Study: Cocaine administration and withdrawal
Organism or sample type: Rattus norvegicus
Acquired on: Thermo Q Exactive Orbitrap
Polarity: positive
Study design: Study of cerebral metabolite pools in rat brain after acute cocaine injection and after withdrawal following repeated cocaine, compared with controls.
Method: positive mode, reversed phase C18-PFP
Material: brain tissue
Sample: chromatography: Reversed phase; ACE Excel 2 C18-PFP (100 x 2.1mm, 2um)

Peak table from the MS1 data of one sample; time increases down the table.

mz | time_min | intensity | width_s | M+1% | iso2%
239.2 | 1.58 | 1.4e5 | 2 | - | -
194.2 | 1.58 | 1.0e5 | 3 | - | -
243.3 | 1.58 | 1.3e5 | 2 | - | -
586.5 | 1.58 | 1.0e5 | 2 | - | -
189.2 | 1.58 | 5.8e4 | 2 | - | -
190.2 | 1.58 | 5.3e4 | 3 | - | -
369.2 | 1.58 | 4.2e4 | 2 | - | -
456.0 | 1.59 | 1.0e5 | 5 | - | -
96.0 | 1.59 | 9.3e4 | 6 | - | -
485.4 | 1.59 | 6.8e4 | 2 | 36 | 16
226.1 | 1.59 | 5.4e4 | 2 | - | -
417.4 | 1.59 | 4.6e4 | 2 | - | -
454.8 | 1.59 | 4.5e4 | 3 | - | -
453.5 | 1.59 | 4.1e4 | 6 | - | -
244.0 | 1.59 | 3.9e4 | 3 | - | -
488.8 | 1.59 | 1.3e5 | 2 | 26 | 13
162.1 | 1.60 | 5.8e4 | 19 | - | -
216.3 | 1.60 | 4.7e4 | 2 | - | -
221.2 | 1.61 | 7.2e4 | 2 | - | -
393.1 | 1.61 | 1.3e5 | 2 | 25 | 17
472.2 | 1.61 | 7.9e4 | 4 | - | -
259.2 | 1.61 | 5.4e4 | 5 | - | -
327.2 | 1.61 | 5.2e4 | 2 | 31 | -
253.2 | 1.62 | 1.2e5 | 2 | 21 | -
346.2 | 1.62 | 9.3e4 | 2 | - | -
455.1 | 1.62 | 9.1e4 | 2 | - | -
389.2 | 1.62 | 5.4e4 | 2 | 25 | -
339.2 | 1.63 | 8.6e4 | 2 | 37 | 24
210.1 | 1.63 | 1.7e5 | 2 | - | -
227.9 | 1.63 | 7.9e4 | 2 | 20 | -
264.1 | 1.63 | 7.6e4 | 3 | - | -
234.2 | 1.63 | 6.2e4 | 2 | - | -
257.1 | 1.63 | 4.9e4 | 4 | - | -
226.9 | 1.63 | 4.0e4 | 2 | - | -
186.1 | 1.64 | 7.9e4 | 18 | - | -
168.2 | 1.64 | 7.0e4 | 6 | - | -
215.0 | 1.64 | 4.5e4 | 2 | - | -
220.1 | 1.65 | 4.2e4 | 3 | - | -
189.2 | 1.65 | 4.1e4 | 2 | - | -
293.2 | 1.65 | 8.2e4 | 2 | - | -
302.3 | 1.66 | 9.8e4 | 2 | - | -
283.0 | 1.66 | 4.6e4 | 2 | - | -
298.2 | 1.66 | 4.0e4 | 2 | - | -
319.3 | 1.67 | 7.7e4 | 6 | - | -
315.2 | 1.67 | 6.2e4 | 2 | - | -
226.1 | 1.67 | 6.0e4 | 2 | - | -
412.0 | 1.67 | 4.7e4 | 2 | - | -
481.9 | 1.67 | 4.4e4 | 3 | 37 | -
348.1 | 1.68 | 1.3e5 | 6 | - | -
179.2 | 1.68 | 1.3e5 | 2 | - | -
393.0 | 1.68 | 6.5e4 | 2 | - | -
361.6 | 1.68 | 5.2e4 | 2 | - | -
404.2 | 1.69 | 6.6e4 | 2 | - | -
339.2 | 1.69 | 5.4e4 | 2 | - | -
658.1 | 1.69 | 5.4e4 | 2 | 20 | 17
423.3 | 1.69 | 7.0e4 | 2 | 20 | -
217.1 | 1.69 | 5.8e4 | 8 | - | -
148.1 | 1.69 | 5.8e4 | 13 | - | -
100.2 | 1.70 | 5.2e4 | 3 | - | -
213.0 | 1.70 | 4.7e4 | 4 | - | -
366.2 | 1.71 | 1.0e5 | 2 | 27 | -
493.3 | 1.71 | 6.7e4 | 2 | 24 | 21
133.2 | 1.71 | 1.1e5 | 2 | - | -
411.2 | 1.71 | 9.2e4 | 4 | 35 | -
150.1 | 1.71 | 7.3e4 | 2 | - | -
413.2 | 1.71 | 7.0e4 | 3 | 36 | -
416.8 | 1.72 | 1.6e5 | 2 | 27 | -
96.1 | 1.72 | 9.0e4 | 2 | - | -
536.1 | 1.72 | 6.5e4 | 2 | - | -
192.1 | 1.72 | 4.4e4 | 2 | - | -
505.8 | 1.72 | 4.1e4 | 1 | 29 | 26
485.4 | 1.73 | 1.1e5 | 2 | 26 | -
279.2 | 1.73 | 8.3e4 | 9 | - | -
269.1 | 1.73 | 1.1e5 | 2 | - | -
430.9 | 1.73 | 6.2e4 | 2 | - | -
347.3 | 1.73 | 4.6e4 | 3 | - | -
456.9 | 1.73 | 4.4e4 | 1 | - | -
223.3 | 1.75 | 8.4e4 | 2 | - | -
301.1 | 1.75 | 1.1e5 | 2 | - | -
283.0 | 1.75 | 6.4e4 | 2 | - | -
216.1 | 1.75 | 6.1e4 | 2 | - | -
623.0 | 1.75 | 5.4e4 | 4 | - | -
247.2 | 1.75 | 4.2e4 | 2 | - | -
204.2 | 1.76 | 6.0e4 | 2 | - | -
623.8 | 1.76 | 5.0e4 | 2 | - | -
201.1 | 1.77 | 7.5e4 | 2 | - | -
697.4 | 1.77 | 6.0e4 | 1 | - | -
220.1 | 1.77 | 5.5e4 | 2 | - | -
184.1 | 1.77 | 4.6e4 | 3 | - | -
228.1 | 1.78 | 7.1e4 | 2 | - | -
455.2 | 1.78 | 6.6e4 | 2 | - | -
290.2 | 1.79 | 5.4e4 | 2 | - | -
651.1 | 1.79 | 4.9e4 | 2 | - | -
423.7 | 1.80 | 3.9e4 | 2 | - | -
354.2 | 1.80 | 4.5e4 | 2 | - | -
185.2 | 1.81 | 5.4e4 | 24 | - | -
214.1 | 1.81 | 4.5e4 | 2 | - | -
251.2 | 1.82 | 1.3e5 | 2 | - | -
257.1 | 1.82 | 1.2e5 | 2 | - | -
385.0 | 1.82 | 7.3e4 | 3 | - | -
